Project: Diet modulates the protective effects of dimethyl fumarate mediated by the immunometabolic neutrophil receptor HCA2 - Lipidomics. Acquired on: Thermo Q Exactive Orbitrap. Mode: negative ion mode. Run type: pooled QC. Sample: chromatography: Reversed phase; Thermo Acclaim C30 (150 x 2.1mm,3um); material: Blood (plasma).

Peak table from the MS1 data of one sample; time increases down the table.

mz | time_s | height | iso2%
770.512 | 506 | 2.3e5 | -
1064.479 | 506 | 2.2e5 | -
1825.072 | 506 | 1.8e5 | -
1802.052 | 506 | 1.6e5 | -
1665.099 | 506 | 1.4e5 | -
935.538 | 506 | 1.2e5 | -
1613.084 | 506 | 8.2e4 | -
1518.121 | 509 | 5.7e5 | -
2529.656 | 509 | 5.0e5 | -
996.490 | 509 | 4.6e5 | 25
1757.087 | 509 | 4.4e5 | 42
2323.673 | 509 | 4.3e5 | -
2465.685 | 509 | 3.7e5 | -
2392.659 | 509 | 3.5e5 | -
2563.641 | 509 | 2.7e5 | 61
791.484 | 509 | 2.5e5 | -
1929.065 | 509 | 2.0e5 | -
737.538 | 509 | 1.8e5 | -
1571.108 | 509 | 1.4e5 | -
764.555 | 509 | 1.4e5 | -
2470.633 | 509 | 1.4e5 | -
2432.652 | 509 | 1.1e5 | -
2634.601 | 509 | 9.9e4 | -
820.573 | 512 | 4.6e5 | -
1647.124 | 512 | 4.0e5 | -
2385.691 | 512 | 3.6e5 | -
1818.107 | 512 | 3.1e5 | -
746.503 | 512 | 2.9e5 | -
890.593 | 512 | 2.6e5 | -
2521.652 | 512 | 2.0e5 | -
2454.678 | 512 | 2.0e5 | -
1000.550 | 512 | 1.5e5 | -
1693.073 | 512 | 1.1e5 | -
362.167 | 512 | 9.6e4 | -
1570.110 | 512 | 7.6e4 | -
1588.193 | 516 | 4.9e5 | -
818.517 | 516 | 3.6e5 | -
1716.117 | 516 | 2.2e5 | -
1123.515 | 516 | 1.8e5 | -
792.587 | 516 | 1.0e5 | -
1590.202 | 520 | 3.1e5 | -
1080.540 | 520 | 3.1e5 | -
721.611 | 520 | 1.8e5 | -
796.654 | 520 | 1.6e5 | -
886.505 | 520 | 1.5e5 | -
866.547 | 520 | 1.1e5 | -
1582.097 | 522 | 3.1e5 | -
1424.827 | 522 | 2.4e5 | -
909.559 | 522 | 2.3e5 | -
981.513 | 522 | 2.2e5 | -
557.457 | 526 | 3.0e5 | -
1632.115 | 528 | 5.7e5 | -
1564.197 | 528 | 4.5e5 | -
830.495 | 528 | 4.1e5 | -
1030.523 | 528 | 3.5e5 | -
1694.082 | 528 | 3.3e5 | -
1813.087 | 528 | 2.7e5 | -
2475.633 | 528 | 1.6e5 | -
843.549 | 531 | 5.3e5 | -
2407.649 | 531 | 4.5e5 | -
746.515 | 531 | 4.0e5 | -
908.563 | 531 | 4.0e5 | -
2434.666 | 531 | 3.5e5 | -
1411.068 | 531 | 3.3e5 | -
1659.142 | 531 | 3.2e5 | -
2595.636 | 531 | 2.3e5 | -
1556.147 | 531 | 2.0e5 | -
1529.127 | 531 | 2.0e5 | -
265.859 | 531 | 1.4e5 | -
808.535 | 535 | 5.7e5 | -
1622.135 | 535 | 4.4e5 | 46
1600.092 | 535 | 2.9e5 | -
1691.125 | 535 | 2.0e5 | -
1548.110 | 535 | 2.0e5 | -
303.232 | 535 | 1.8e5 | -
2382.638 | 535 | 1.7e5 | -
847.534 | 538 | 4.1e5 | -
2307.660 | 538 | 2.7e5 | -
2377.660 | 538 | 1.7e5 | -
1535.108 | 542 | 3.6e5 | -
1617.095 | 545 | 4.1e5 | -
2331.678 | 545 | 2.3e5 | -
819.550 | 548 | 5.7e5 | -
794.532 | 548 | 5.1e5 | -
689.559 | 548 | 4.0e5 | -
257.525 | 548 | 4.0e5 | -
1604.140 | 548 | 3.8e5 | -
884.566 | 548 | 3.7e5 | -
2453.645 | 548 | 3.6e5 | 84
279.232 | 548 | 3.4e5 | -
2333.684 | 548 | 1.7e5 | -
697.482 | 548 | 1.6e5 | -
293.176 | 551 | 4.7e5 | -
1551.099 | 551 | 3.9e5 | -
810.525 | 551 | 3.7e5 | -
1577.112 | 551 | 2.6e5 | -
1642.123 | 551 | 2.5e5 | -
932.520 | 551 | 1.6e5 | -
260.415 | 551 | 1.4e5 | -
2395.706 | 558 | 5.5e5 | 78
